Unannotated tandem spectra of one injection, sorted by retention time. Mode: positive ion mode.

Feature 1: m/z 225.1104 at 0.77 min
m/z (Th)	Rel. Int.
60.8964	0.04
70.9290	0.03
81.0702	0.05
111.0804	0.08
161.0604	0.06
161.0967	0.05
165.0546	0.04
165.0672	0.04
165.1113	0.04
179.0705	0.10
207.0651	0.05
207.0997	0.05
225.1098	1.00

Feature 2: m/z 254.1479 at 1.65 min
m/z (Th)	Rel. Int.
136.0757	0.44
169.8464	0.07
194.1152	1.00
208.0966	0.14

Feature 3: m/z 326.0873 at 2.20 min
m/z (Th)	Rel. Int.
116.0707	0.16
153.0547	0.08
250.0709	0.08
266.0643	0.05
326.0879	1.00

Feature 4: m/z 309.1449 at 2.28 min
m/z (Th)	Rel. Int.
57.3840	0.03
78.1891	0.06
78.1930	0.05
219.8532	0.05
249.1102	1.00

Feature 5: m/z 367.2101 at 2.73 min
m/z (Th)	Rel. Int.
99.0447	0.13
121.0400	0.11
123.0805	0.08
139.0507	0.14
159.0397	0.07
192.8368	0.06
283.9786	0.06
349.1749	0.08
367.2152	1.00

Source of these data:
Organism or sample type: Homo sapiens
MS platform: Q Exactive
Study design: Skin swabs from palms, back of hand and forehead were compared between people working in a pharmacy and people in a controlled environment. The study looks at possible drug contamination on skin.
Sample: material: skin swab
Title: Pharm vs Control Skin study
Repository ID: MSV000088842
